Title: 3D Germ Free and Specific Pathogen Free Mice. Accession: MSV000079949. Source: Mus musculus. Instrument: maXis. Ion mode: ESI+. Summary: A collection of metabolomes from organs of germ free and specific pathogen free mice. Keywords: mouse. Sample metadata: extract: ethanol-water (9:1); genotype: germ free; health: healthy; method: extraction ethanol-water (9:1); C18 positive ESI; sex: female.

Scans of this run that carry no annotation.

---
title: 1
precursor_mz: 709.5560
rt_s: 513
MZ: [353.2640,351.2482,379.2811,351.2787,352.2516,449.3173,184.0709,707.4449,324.1432,381.2882,419.2065,270.1385,350.2657,305.1298,277.2747,352.2927,380.2849,339.1729,378.3035,281.0876,387.2713,327.1924,377.2908,353.1709,357.1569,392.2946,158.9229,184.0925,354.9589,357.2846,379.3385,389.2375,402.1754,519.3633,690.5312,223.0925]
ab: [999,597,583,289,264,238,210,208,169,160,160,148,148,141,139,139,139,136,134,130,130,125,125,123,123,123,120,120,120,120,120,120,118,116,116,111]

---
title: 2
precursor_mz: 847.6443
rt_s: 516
MZ: [537.3953,538.3948,184.0731,333.2386,334.2457,539.3880,540.4005,537.5086,333.3015,808.0095,331.0155,288.9780,690.4907,584.3717,538.5052,444.1545,537.5247,541.8316,240.0387,520.7151,538.7235,798.5792,845.5242,161.1335,310.7043,808.9826,342.3109,185.0759,192.0333,254.1389,361.2641,457.9635,831.0913,340.2911,192.0002,517.2599]
ab: [999,557,400,329,99,88,84,59,52,44,41,40,40,38,38,37,37,37,37,36,36,36,36,35,35,35,34,34,34,33,33,33,33,32,32,32]

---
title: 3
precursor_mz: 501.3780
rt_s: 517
MZ: [501.3782,266.1288,199.0798,237.1188,122.1005,235.0145,383.1754,340.1664,377.8825,157.9898,311.2827,184.0712,191.0704,195.0920,317.1141,353.2650,349.2229,459.3172,111.0819,409.3515,481.3188,79.0523,213.0949,327.2326,289.2281,458.2783,273.1236,427.2799,315.0185,385.2639,296.9051,443.0743,457.2763,194.1104,287.0719,461.1680]
ab: [999,151,129,129,126,124,120,117,115,113,111,109,109,109,109,109,102,102,100,100,97,93,93,93,89,86,84,84,82,80,75,75,73,69,62,60]

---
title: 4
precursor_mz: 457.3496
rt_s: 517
MZ: [457.3503,107.0855,394.2309,367.2126,184.0728,137.1326,149.1351,307.8378,324.2405,181.0069,199.0377,259.0425,353.2575,111.1154,395.2420,343.2199,369.2649,85.0308,220.1069,235.9174,341.1901,313.2745,413.2661,94.0742,201.0000,276.0783,378.3076,430.6518,93.0666,209.0288,251.1945,370.2319,455.3298,454.2615,329.2458,401.2996]
ab: [999,116,103,100,96,95,91,90,90,85,85,80,78,77,77,75,73,72,72,72,72,70,65,64,64,64,62,59,57,57,55,55,51,49,46,44]

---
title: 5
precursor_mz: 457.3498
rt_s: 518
MZ: [457.3516,341.1716,225.1313,343.2234,356.2526,454.4054,285.0512,261.1261,207.7976,251.2507,122.1093,166.9842,182.0970,340.3203,396.2462,328.9860,249.1346,272.1847,402.7063,215.1111,360.3276,191.0648,335.2239,257.0403,455.3381,276.1112,223.1404,369.2189,400.2091,177.1297,177.1497,341.3111,381.3254,395.3130,247.0962,353.2836]
ab: [999,87,81,77,74,70,66,65,64,63,58,57,56,56,56,55,53,52,52,51,51,50,49,47,47,46,45,45,44,42,42,42,40,40,38,37]

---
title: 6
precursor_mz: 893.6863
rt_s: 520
MZ: [537.3949,538.3979,539.3972,184.0731,540.4003,541.3911,379.2810,537.5112,380.2851,375.2900,377.3015,247.1555,371.1617,831.4326,510.4195,679.3937,890.4877]
ab: [999,375,130,55,36,31,30,16,14,12,12,11,11,11,10,10,10]

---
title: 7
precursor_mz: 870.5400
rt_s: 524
MZ: [184.0729,537.3961,173.1195,134.1391,463.3429,353.2459,856.5734,199.0010,237.7281,129.0745,342.3083,814.9178,117.9389,248.1627,513.1579,506.3541,680.9642,415.2318,521.2363,86.0935,117.8677,189.1324,575.5103,709.4487,820.5624,867.4971,543.2246,854.5252,868.5366,125.0015,273.1462,404.1393,425.3955,774.3627,346.2348,391.3231]
ab: [999,350,147,142,138,136,136,135,129,127,125,114,112,112,112,107,107,105,105,103,103,100,100,100,100,100,98,98,98,96,96,96,96,96,94,94]

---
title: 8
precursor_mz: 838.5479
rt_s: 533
MZ: [184.0741,838.5466,185.0800,537.4032,820.5422,681.5223,239.2353,834.5953,125.0059,559.2885,491.3612,313.9993,762.3453,357.1421,822.5337,598.3116,373.2309,357.2435,391.2798,740.4196,762.4386,212.0513,185.1297,313.2846,540.4067,276.9771,341.3202,547.4442,572.0010,697.4901,461.3297,781.5927,785.4263,311.2999,639.4949,249.1124]
ab: [999,155,145,131,131,111,101,100,98,97,95,91,91,89,89,86,83,82,82,82,82,80,79,79,79,77,77,77,77,77,76,76,76,73,73,72]

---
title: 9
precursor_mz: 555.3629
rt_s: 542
MZ: [301.2117,187.0728,302.2135,356.0761,207.9294,301.2604,273.1135,242.2837,336.2400,188.0733,553.4726,315.1710,498.4679,228.1418,171.1219,216.9686,378.2300,118.9709,553.3830,192.1102,195.1028,263.0698,263.1268,553.2214,179.1794,382.1835,445.7517,552.3715,250.0861,249.1690,291.1682,139.0925,277.1459,303.9610,423.3441,185.0297]
ab: [999,310,178,106,102,101,85,75,75,73,73,70,70,69,68,67,67,65,64,62,62,62,62,62,61,61,61,61,60,59,59,57,57,57,57,56]

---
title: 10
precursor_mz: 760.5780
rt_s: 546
MZ: [184.0742,760.5822,758.4503,425.0432,247.1192,104.1052,478.3512,65.0858,185.0759,301.2294,621.6456,267.1739,758.5634,162.9071,166.0607,341.3037,191.1444,186.0695,377.2912,441.3602,561.6937,399.2353,179.0704,406.3244,366.0934,403.2729,243.1251,280.2654,309.1608,368.2454,605.5494,695.4929,285.1485,231.1511,378.8837,212.9671]
ab: [999,158,130,113,111,109,106,100,100,100,100,99,99,97,97,97,95,93,93,93,93,92,90,90,88,87,83,83,81,81,81,81,80,78,78,76]

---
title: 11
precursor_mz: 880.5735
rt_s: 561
MZ: [184.0737,880.5724,185.0799,342.2997,177.1153,596.2959,697.5302,342.1195,293.2342,284.0016,497.0001,140.0648,534.1407,91.0146,204.1232,865.5844,861.7755,416.7200,207.1076,385.2208,357.1461,548.6312,551.3350,470.1672,545.0751,598.3169,842.5800,617.2128,628.4791,162.9096,186.1292,478.3315,783.5450,387.3148,614.3124,677.2917]
ab: [999,416,223,111,108,108,106,104,103,101,97,96,96,94,94,92,89,87,85,85,84,84,84,82,82,82,82,80,80,78,78,78,78,77,77,75]

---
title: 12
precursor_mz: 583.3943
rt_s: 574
MZ: [215.1055,263.1272,216.1096,133.0869,259.1448,276.1642,359.1664,316.1981,141.0996,208.1331,245.1149,301.1330,191.0209,99.0767,237.1096,217.1196,460.3018,283.1749,219.0909,264.1385,261.1081,381.3643,215.1380,221.1229,231.1028,139.0809,154.1260,255.0777,358.2197,112.0729,457.3723,216.1526,247.1619,296.9770,317.1920,104.1012]
ab: [999,288,182,115,109,109,109,103,101,98,95,95,91,86,86,85,83,82,81,81,79,79,78,78,78,76,76,76,76,75,75,73,73,73,73,70]

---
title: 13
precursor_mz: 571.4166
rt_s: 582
MZ: [571.4153,175.1392,351.1120,117.0899,405.3389,557.3250,568.5450,569.3094,162.8994,179.1740,407.3063,540.4990,342.8990,166.0929,405.2669,549.1942,311.2928,476.6847,284.3163,271.1523,357.1457,569.2657,267.0762,284.8050,361.1237,531.3231,152.9730,184.0791,263.1180,205.1069,213.0046,569.3823,313.3056,133.0890,277.1792,423.3315]
ab: [999,140,102,100,100,96,96,96,93,91,90,90,88,86,86,86,85,85,83,80,79,79,77,76,76,76,73,73,73,70,70,70,68,66,66,66]

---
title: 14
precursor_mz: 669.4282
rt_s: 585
MZ: [669.4338,87.0432,667.3976,171.1013,667.4346,666.4639,371.1581,261.1680,377.2567,227.1222,416.1868,300.3057,519.3552,193.1174,203.1288,158.9633,175.1342,200.1219,229.1398,142.9568,361.6873,481.3449,111.0798,217.1650,483.3676,233.1775,89.0437,667.3414,152.0722,204.1377,250.1837,315.1910,258.1630,338.2407,473.1548,277.8945]
ab: [999,319,289,251,243,207,202,194,194,186,186,180,180,177,177,169,169,166,166,161,161,161,158,158,158,156,153,153,150,150,150,150,147,147,147,142]

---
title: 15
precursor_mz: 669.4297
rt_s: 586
MZ: [669.4261,87.0462,258.1554,203.1304,229.1396,221.0875,88.0467,138.0514,157.1266,200.1159,225.0388,262.1681,603.3555,667.4473,364.1869,666.5541,375.2210,497.2708,190.9056,417.2470,145.0854,193.9276,233.1766,489.2360,117.0954,400.2252,110.0764,261.1768,311.1428,319.2097,255.1572,85.0161,308.8292,588.8831,197.1130,331.7285]
ab: [999,321,184,179,141,127,118,118,117,117,117,117,110,110,108,108,106,106,105,105,103,103,103,103,101,101,100,100,100,100,98,96,96,96,94,94]

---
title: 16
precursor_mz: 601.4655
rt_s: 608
MZ: [601.4619,126.1286,339.1661,351.8242,419.3578,526.7744,349.2264,357.1424,309.2553,247.1337,342.3365,457.2744,393.2171,397.1212,401.1999,190.9054,345.1226,599.5132,290.0636,227.1251,233.1076,427.1853,179.0917,479.0013,132.0478,189.0178,282.2090,197.0152,328.1932,598.2197,510.3298,543.5447,264.1123,157.1215,206.8960,255.0713]
ab: [999,156,156,153,149,149,141,141,137,127,127,127,125,125,125,122,122,122,120,117,117,117,115,115,113,113,113,110,110,110,108,108,105,103,103,103]

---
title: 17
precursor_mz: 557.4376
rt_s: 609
MZ: [557.4377,376.3422,413.2781,159.1187,371.1581,536.3899,515.3093,191.1830,393.1068,513.3611,341.1533,554.7946,165.0914,246.0818,403.2012,514.4606,121.1600,390.3528,555.4784,301.1468,211.0858,166.9663,172.9785,197.0404,515.3538,119.9836,312.1320,321.0270,372.2542,123.0424,167.9927,233.1562,190.8973,509.4008,171.0961,358.9894]
ab: [999,138,136,134,130,126,122,118,116,116,114,112,110,110,108,106,102,102,102,100,96,94,92,92,90,88,86,82,82,80,80,80,76,76,74,74]

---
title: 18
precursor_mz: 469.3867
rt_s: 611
MZ: [469.3851,97.1013,335.1877,263.0636,343.2383,154.0791,304.1104,403.3992,176.9144,307.2173,278.1001,408.3588,202.8728,171.0285,369.2267,171.9422,337.8058,265.1051,284.8098,137.1303,464.6837,466.5281,158.9608,425.1255,436.3925,466.5582,142.9426,252.2064,371.7635,337.1996,330.1698,466.7815]
ab: [999,178,140,126,126,121,119,117,112,107,105,103,101,98,96,94,91,89,89,87,85,78,75,75,75,75,66,66,59,57,55,53]

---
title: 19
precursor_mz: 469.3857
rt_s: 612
MZ: [469.3857,425.3383,467.3009,133.0616,198.9687,401.2993,172.2080,190.8999,139.1465,467.3740,184.8892,275.0717,177.1074,232.1040,424.2158,231.0574,107.0854,339.2283,199.0712,343.9713,361.3508,379.2088,467.7995,321.2406,359.3320,373.1596,465.5236,233.0135,327.2432,315.1453,451.3637,429.3655,335.1838,277.2453]
ab: [999,91,87,84,84,78,77,77,75,73,70,70,68,65,65,64,61,58,57,57,57,56,56,55,53,53,51,45,44,42,40,36,35,34]

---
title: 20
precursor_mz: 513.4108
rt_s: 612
MZ: [513.4117,329.1842,467.0088,137.1279,456.8026,198.0209,383.3153,184.9838,229.0554,375.2053,454.7868,429.3655,378.1682,121.1009,471.2842,121.9753,349.8247,247.0524,233.1500,148.0906,282.8137,286.0959,492.8343,343.1392,427.3495,89.0042,284.2630,162.9046,219.1703,349.2635,307.1857,345.1927,373.2364,280.8647,511.3586,417.4142]
ab: [999,116,102,90,86,85,83,82,80,80,80,78,76,75,75,73,73,72,71,69,69,68,68,65,63,62,62,61,61,59,58,58,58,56,55,54]

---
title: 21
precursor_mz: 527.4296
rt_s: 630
MZ: [527.4299,97.1021,525.2826,189.0042,315.1773,524.4050,401.1881,525.4551,127.0591,225.1105,509.0779,125.0883,258.2784,436.9158,503.5450,255.1317,182.9026,223.0959,322.1107,510.2717,313.0493,377.2606,165.1604,277.1495,166.1351,195.0587,208.9167,273.1367,284.8332,255.0651,469.3550,119.0990,190.9088,195.0975,525.4069,257.1009]
ab: [999,267,167,141,132,132,128,128,124,121,121,117,117,117,115,113,111,108,108,108,106,104,102,102,100,100,100,100,100,97,97,95,95,95,95,93]

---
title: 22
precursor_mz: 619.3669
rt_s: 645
MZ: [619.3668,101.0691,150.9759,616.5513,395.2536,199.1273,205.0473,559.5248,523.3218,228.1237,271.1428,533.3693,426.9962,272.1093,246.1693,397.1093,224.0916,445.3071,554.9723,305.1753,311.1423,561.5241,616.5849,355.0904,430.7052,261.1977,204.0068,278.3088,187.1259,268.1398,386.7673,457.0703,587.5858,107.9635,239.0879,391.1739]
ab: [999,215,191,179,174,169,157,152,149,147,147,147,145,142,140,137,135,135,135,132,132,132,132,130,130,127,125,122,120,120,120,118,118,115,115,113]

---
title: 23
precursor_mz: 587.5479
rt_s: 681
MZ: [587.5464,501.4371,161.0202,227.2213,115.0748,359.2459,332.9608,184.8949,455.1653,251.1974,360.2186,397.3119,309.3221,463.3909,87.0795,317.2065,585.3943,304.9675,422.2576,438.2968,177.0230,247.2309,582.5189,322.7249,233.1808,245.0635,385.1863,334.9806,371.1685,541.4852,358.1617,291.2263,175.1346,228.1361,232.0711,261.9688]
ab: [999,165,162,162,153,153,145,143,143,141,141,141,138,138,136,136,136,134,134,134,131,131,129,126,124,124,122,119,119,119,117,114,112,112,112,112]

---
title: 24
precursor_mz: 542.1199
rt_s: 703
MZ: [542.1187,540.5259,539.3597,256.2664,216.9219,306.2508,103.0411,120.9894,135.0037,344.1705,284.2965,403.1492,415.2361,471.2756,497.3591,487.6848,540.6151,342.7779,345.9910,371.1785,539.4170,417.0488,486.3731,523.5401,538.5187,316.9795,360.7767,427.0620,192.0442,245.0786,539.2571,206.0876,176.0628,287.0347,299.0598,148.9385]
ab: [999,830,553,436,379,348,338,328,323,323,312,308,297,297,282,277,277,272,272,272,272,266,266,266,266,261,261,261,256,251,251,246,241,241,241,236]

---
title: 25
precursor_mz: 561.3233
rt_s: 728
MZ: [561.3315,559.3807,559.5163,84.0311,559.4489,558.3727,375.2785,516.3229,95.0852,233.0378,272.9921,90.9729,218.9938,371.2384,558.4423,299.1321,327.3296,254.9444,160.0377,377.0520,515.3076,94.0472,492.3095,365.0483,124.0876,134.9977,161.0174,220.0688,229.0073,241.0375,497.3947,282.2885,225.1104,312.8418,429.2956,442.3172]
ab: [999,588,583,194,192,184,177,174,169,169,164,162,162,162,162,155,152,145,142,142,142,140,140,137,135,135,132,132,132,132,132,127,125,125,125,125]

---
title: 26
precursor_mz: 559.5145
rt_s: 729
MZ: [559.5162,557.4936,135.0014,158.9662,216.9244,90.9813,287.0948,469.3176,148.9407,159.0356,211.0449,513.4545,242.0751,156.0789,242.8799,216.9683,425.2966,515.3169,115.0211,221.0042,226.9498,557.3527,557.4498,162.9957,225.8831,239.1367,425.0876,511.4206,206.8927,228.9588,230.9815,134.0216,231.0328,342.8988,422.9795,256.9792]
ab: [999,783,455,425,407,401,365,365,359,359,353,353,347,341,341,335,335,335,329,329,329,329,323,317,317,317,317,317,311,311,311,305,305,305,305,287]

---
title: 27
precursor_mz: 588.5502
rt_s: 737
MZ: [216.9191,588.5499,231.0632,118.9795,518.1545,543.4514,135.0777,88.0484,284.9200,365.1389,163.0008,332.8330,359.2186,207.0273,339.8103,446.0871,148.9806,178.0264,217.2467,271.1327,453.7991,165.0911,226.9511,411.0015,323.9429,256.9571,386.9741,266.1641,269.2441,462.3676,166.0836,326.1685,342.7739,165.0221,575.5672,586.3041]
ab: [999,844,786,718,679,640,621,602,602,602,572,572,562,553,553,543,533,533,533,533,533,514,514,514,504,495,495,485,485,475,466,466,466,456,456,456]

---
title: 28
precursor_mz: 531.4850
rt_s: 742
MZ: [531.4870,529.4160,158.9636,268.2707,334.8063,166.1072,90.9788,164.9283,206.8993,200.8679,406.8585,117.0924,327.0462,372.2971,485.3116,166.8562,305.1240,363.2549,517.4824,529.3318,363.1753,529.4634,79.9351,160.0348,317.2068,141.9062,341.1393,497.3514,135.0083,175.0372,184.8897,196.8706,332.9502,269.9566,282.8946,303.1134]
ab: [999,315,230,179,175,170,165,158,156,149,149,145,142,140,140,135,133,131,131,131,126,126,122,122,122,115,115,113,110,110,108,108,108,106,106,106]

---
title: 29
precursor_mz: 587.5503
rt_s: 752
MZ: [587.5510,585.5193,158.9630,247.0629,205.0223,321.0991,324.9003,310.3268,367.1984,293.2522,343.1324,520.4308,147.0094,422.1766,283.0921,296.8956,213.0868,387.1322,406.2176,517.3427,135.0090,544.9952,216.1386,216.9285,387.3200,289.1207,90.9732,193.0046,213.0084,280.9989,584.2579,585.4549,173.0914,247.1032,460.3329,196.8707]
ab: [999,191,167,162,153,150,148,145,145,143,143,143,136,136,134,131,129,129,126,126,124,124,122,122,122,119,117,117,117,114,114,114,112,112,112,107]

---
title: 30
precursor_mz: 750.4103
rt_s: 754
MZ: [709.3762,710.3887,712.3798,226.9485,711.3878,747.4915,215.1252,134.0196,703.5848,200.1161,195.0393,394.2389,516.8848,142.9355,708.7404,708.2324,712.4655,274.9104,447.1886,218.9321,684.8142,689.0342,180.9588,246.8620,331.8624,193.1146,193.9858,243.1780,312.9615,356.8383,77.0084,80.9476,748.5781,343.1352,381.8226,711.4525]
ab: [999,318,215,204,190,161,103,100,97,95,87,87,87,84,84,82,82,81,79,78,78,78,74,74,74,73,73,73,73,73,70,70,70,68,68,68]

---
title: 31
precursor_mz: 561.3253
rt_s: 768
MZ: [561.3286,559.5156,559.3998,559.3826,252.8698,232.8893,559.3316,516.4510,309.2030,161.0503,372.1507,453.5247,407.3030,501.1125,557.6310,359.2343,427.2348,177.1181,190.8918,230.0434,426.9924,251.2067,256.9607,343.2273,239.0512,319.1564,198.9115,148.9799,321.1268,211.1696,218.9207,312.2902,324.8422,357.1484,242.2830,408.8932]
ab: [999,617,389,239,214,162,160,158,146,140,137,137,135,135,135,130,130,126,126,126,119,117,117,117,115,115,112,110,110,108,108,108,108,108,106,106]

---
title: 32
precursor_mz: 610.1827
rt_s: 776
MZ: [355.0724,239.0956,285.0081,356.0732,299.0605,415.0460,419.9922,357.0671,221.0854,282.3135,149.0420,520.5845,281.0496,400.9801,344.9827,225.0461,358.0753,283.3192,267.0034,521.5902,167.0545,301.0598,300.0585,147.0649,229.8865,278.8927,240.1004,246.1097,495.2644,569.9874,282.0523,286.9991,315.1488,224.0796,136.0082,260.9526]
ab: [999,650,562,456,435,372,355,343,316,297,251,245,240,240,230,222,213,211,203,201,180,173,159,153,153,148,146,142,140,140,132,132,130,127,125,123]

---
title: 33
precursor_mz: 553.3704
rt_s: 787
MZ: [550.6266,551.6310,389.8463,549.6376,461.3430,216.9220,209.0748,543.7720,243.2833,474.8470,203.1419,332.0506,237.0698,313.1778,302.1342,283.0010,425.1049,188.1579,275.1279,350.2972,535.3408,314.1758,550.7250,551.5033,298.3512,551.1532,455.4782,485.2780,311.1494,395.2933,551.8628,244.9294,534.5913,223.0573,233.1775,549.9033]
ab: [999,462,95,92,87,84,79,75,73,73,71,71,69,69,67,65,65,62,62,60,56,54,53,53,50,50,49,49,48,48,48,46,45,42,42,42]

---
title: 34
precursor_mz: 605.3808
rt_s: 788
MZ: [537.3922,282.3139,538.4027,603.4051,151.1446,355.1393,184.0658,342.3770,445.0472,177.1154,558.4198,535.0924,311.3528,565.6393,216.9307,521.0916,603.5116,133.0846,409.3112,117.0900,421.1631,487.2505,521.6136,535.3223,539.3918,538.4614,540.3945,429.1598,436.4920,300.2574,454.4988,475.3149,569.4183,463.3134,248.1724,538.1953]
ab: [999,345,303,246,146,125,119,108,106,103,103,98,96,91,89,89,85,84,84,82,80,80,78,77,71,70,70,68,66,65,63,61,61,59,56,56]

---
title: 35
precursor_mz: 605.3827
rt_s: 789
MZ: [537.3922,538.3981,282.3163,539.3884,603.4141,540.3871,200.9548,317.1670,133.0249,538.5076,589.4470,365.0215,168.1395,476.2951,499.0939,158.9632,537.3223,130.1632,288.0054,306.1275,184.9000,520.5956,183.0638,371.1655,253.2237,420.3026,539.4970,507.2985,370.2049,532.9927,537.5365,602.5191,392.8701,510.5722,496.8316,603.3452]
ab: [999,774,294,230,220,127,122,119,109,102,102,100,99,97,97,95,95,90,90,90,89,85,84,84,82,80,80,79,77,77,77,77,75,75,74,70]

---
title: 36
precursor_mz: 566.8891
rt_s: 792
MZ: [226.9505,158.9639,90.9777,294.9374,109.0713,297.1239,160.9719,533.7867,117.1179,342.8697,362.9923,372.1693,532.3594,226.0208,226.8733,284.3030,242.2856,296.1482,184.8918,311.3082,106.9969,247.1647,492.3267,379.2163,460.3781,252.8821,565.2936,310.3048,327.3904,178.9905,220.0598,320.8521,565.3503,250.0703,227.0111,563.3528]
ab: [999,728,342,179,146,142,140,140,131,131,123,121,119,113,108,108,106,106,104,104,102,98,98,96,96,92,92,90,90,88,88,85,81,79,75,75]

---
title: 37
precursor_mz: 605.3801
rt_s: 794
MZ: [537.3920,538.3984,539.3856,200.9549,538.4771,128.9527,140.0766,352.1224,349.0369,463.9251,87.0460,243.9409,507.0389,117.0942,138.1353,201.1098,371.1693,267.1089,538.6801,603.4868,268.8498,178.1087,564.6372,164.9431,218.9143,565.1285,216.9218,274.9596,254.9633,331.0984,358.1535,537.2370,89.0605,356.8080,432.7538,375.9025]
ab: [999,188,102,97,97,94,92,91,88,88,87,87,84,81,78,78,78,77,77,77,74,68,68,65,65,65,64,64,61,61,61,61,58,58,57,55]

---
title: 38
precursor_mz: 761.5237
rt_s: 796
MZ: [247.1164,184.0728,124.0372,537.3931,248.1201,242.2826,125.0001,538.3884,231.7406,509.7232,252.1176,295.0169,401.1636,498.6096,233.1802,693.3551,476.2769,532.7675,221.2467,158.9856,396.8237,298.8636,375.2126,238.9033,374.0815,258.8246,496.2289,218.9141,254.8216,700.4025,179.9278,226.9503,438.7119,522.6653,295.1911,361.0860]
ab: [999,545,266,258,144,143,136,100,92,92,91,87,87,85,83,81,80,78,77,76,76,74,74,73,73,69,67,66,66,64,63,63,63,63,62,62]

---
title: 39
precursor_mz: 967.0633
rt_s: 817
MZ: [922.0048,923.0069,922.1611,141.1655,160.9643,230.1124,927.2688,551.1385,260.8899,922.2127,281.1245,841.6678,878.2621,341.9537,772.9084,485.1591,181.0147,228.1716,282.8803,869.5006,266.9203,922.1157,192.9459,250.9417,741.7615,323.9001,860.8822,744.8615,921.1773,738.2466,802.8699,601.0278,696.0377,920.2243,405.1949,517.2772]
ab: [999,211,202,136,131,129,121,113,111,111,110,108,106,104,104,102,100,100,98,98,88,88,86,86,86,85,85,83,83,81,81,79,79,79,77,77]
